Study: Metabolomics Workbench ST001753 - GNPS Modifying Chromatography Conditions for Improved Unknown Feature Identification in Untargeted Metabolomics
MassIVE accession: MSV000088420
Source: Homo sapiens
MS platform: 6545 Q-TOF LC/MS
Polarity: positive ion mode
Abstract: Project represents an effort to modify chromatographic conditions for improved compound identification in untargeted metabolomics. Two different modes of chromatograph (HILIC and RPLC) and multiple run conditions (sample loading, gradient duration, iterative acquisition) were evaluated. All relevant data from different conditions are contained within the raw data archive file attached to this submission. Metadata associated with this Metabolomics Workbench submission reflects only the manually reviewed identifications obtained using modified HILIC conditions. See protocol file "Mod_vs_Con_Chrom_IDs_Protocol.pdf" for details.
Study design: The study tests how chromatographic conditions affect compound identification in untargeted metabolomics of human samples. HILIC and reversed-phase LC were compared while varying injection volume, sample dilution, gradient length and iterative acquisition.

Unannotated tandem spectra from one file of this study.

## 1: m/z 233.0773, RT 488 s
# m/z|intensità
51.941|22
75.002|28
84.083|14
85.027|53
86.005|12
86.030|11
88.036|29
95.048|8
96.042|20
100.989|46
102.978|32
103.005|5
112.045|35
113.964|43
114.997|27
122.910|56
127.978|28
128.959|11
132.104|41
135.043|12
138.963|9
145.015|100
149.019|33
151.865|29
155.026|65
157.988|35
158.981|13
158.999|9
159.045|33
164.016|28
172.010|6
177.010|34
180.010|21
185.108|12
185.932|5
187.070|10

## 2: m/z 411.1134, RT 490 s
# m/z|intensità
81.036|11
86.095|6
87.101|6
110.072|5
115.038|4
121.081|9
129.101|6
130.062|7
132.013|5
156.074|7
188.075|8
197.195|5
211.138|9
216.996|13
217.088|5
235.007|6
249.060|100
266.022|5
280.997|14
281.023|5
283.010|10
283.041|5
292.054|6
293.064|7
296.152|10
307.151|7
313.142|7
321.078|19
323.042|6
324.972|7
347.137|5
352.008|5
368.201|5
370.054|5
376.145|5
393.708|5

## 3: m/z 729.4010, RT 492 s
# m/z|intensità
70.066|6
175.034|8
202.064|8
263.027|3
359.125|5
394.074|10
407.067|3
418.987|1
469.065|4
469.952|2
487.992|11
492.016|2
497.049|3
501.323|4
510.155|4
511.079|2
543.169|10
553.089|5
554.062|5
567.121|2
572.792|3
575.068|6
599.147|11
600.019|6
600.066|1
618.663|6
628.856|2
631.172|5
665.858|5
670.938|6
671.997|2
676.107|3
687.373|2
700.019|6
714.125|6
729.398|100

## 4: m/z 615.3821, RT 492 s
# m/z|intensità
86.098|3
104.107|3
132.074|4
199.105|4
199.179|5
204.060|3
243.105|4
248.119|2
275.173|2
332.200|2
350.207|5
354.168|2
356.190|2
365.082|3
372.187|4
376.137|3
383.987|2
389.215|15
409.002|2
411.110|9
412.134|3
421.173|3
454.174|4
464.187|3
469.269|5
481.066|2
483.185|4
485.125|4
506.171|2
514.032|3
517.059|4
547.871|3
554.996|3
578.233|7
580.344|3
615.381|100

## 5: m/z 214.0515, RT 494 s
# m/z|intensità
44.050|35
72.082|100
84.029|52
84.047|35
84.082|37
84.937|53
86.004|27
86.098|42
87.056|35
88.039|28
96.082|40
100.914|18
109.102|73
111.923|38
112.988|58
123.011|17
124.077|20
124.112|14
125.028|55
128.959|35
130.006|65
130.053|88
136.967|14
138.051|15
140.140|42
141.101|48
141.918|16
148.074|68
150.083|33
153.993|13
157.074|41
168.064|50
169.998|37
186.094|12
186.127|13
196.155|31

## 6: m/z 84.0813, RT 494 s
# m/z|intensità
41.039|12
42.035|8
44.980|4
54.042|5
55.018|4
55.055|14
55.933|4
56.051|100
56.942|4
69.057|5
84.081|39

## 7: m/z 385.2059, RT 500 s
# m/z|intensità
43.054|5
60.046|4
83.035|5
139.059|9
139.098|10
165.077|7
167.091|45
189.057|4
197.102|9
206.066|5
207.069|7
208.117|6
211.005|5
211.080|100
212.081|4
223.116|25
235.065|7
252.069|11
253.072|20
269.122|28
269.988|4
270.123|6
288.202|10

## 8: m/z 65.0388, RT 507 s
# m/z|intensità
64.970|100

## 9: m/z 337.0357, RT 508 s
# m/z|intensità
44.041|63
82.064|40
95.062|56
96.938|71
100.110|45
108.083|46
125.026|57
130.032|58
132.078|76
146.021|65
146.053|40
147.979|36
151.076|70
165.989|42
180.075|42
188.068|93
195.110|45
199.021|71
202.084|85
203.075|37
204.021|36
214.084|57
223.101|69
224.982|41
225.121|84
248.824|96
254.087|47
255.103|41
257.089|42
257.131|47
258.993|65
269.121|67
273.126|100
279.052|52
295.124|50
320.099|64

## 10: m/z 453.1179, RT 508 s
# m/z|intensità
86.098|40
89.043|22
111.074|52
131.080|32
132.986|23
139.073|45
151.111|24
175.030|50
195.085|11
201.031|21
207.040|24
208.986|91
213.056|27
214.184|16
221.006|30
227.059|19
240.099|9
248.066|27
249.070|40
249.977|14
265.012|100
277.154|9
283.968|16
284.033|8
292.013|10
310.038|28
316.113|18
320.036|28
323.049|26
324.246|9
337.037|51
338.181|12
369.101|27
424.894|19
424.954|19
451.161|16

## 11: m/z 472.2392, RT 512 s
# m/z|intensità
112.109|10
130.048|13
140.067|17
147.076|54
161.054|24
175.032|71
175.107|12
184.032|14
188.088|16
188.909|10
197.130|34
199.105|53
209.090|42
214.127|31
227.099|100
231.095|21
233.054|13
233.110|12
245.117|15
272.156|11
298.173|45
308.157|13
319.120|11
326.168|90
330.067|12
333.114|13
333.829|10
342.065|17
342.891|13
343.195|34
357.135|28
385.117|45
392.215|12
446.265|15
454.237|11
472.243|49

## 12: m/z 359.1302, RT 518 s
# m/z|intensità
70.066|10
81.032|10
84.079|7
118.124|8
158.021|6
167.996|9
175.117|4
177.088|9
183.101|7
207.099|11
212.036|6
212.063|100
213.116|6
225.891|4
235.941|8
244.901|4
253.079|4
268.934|4
279.164|4
282.997|5
283.073|4
296.014|4
299.086|7
316.187|5
318.038|9
341.300|6
342.119|4
359.132|51
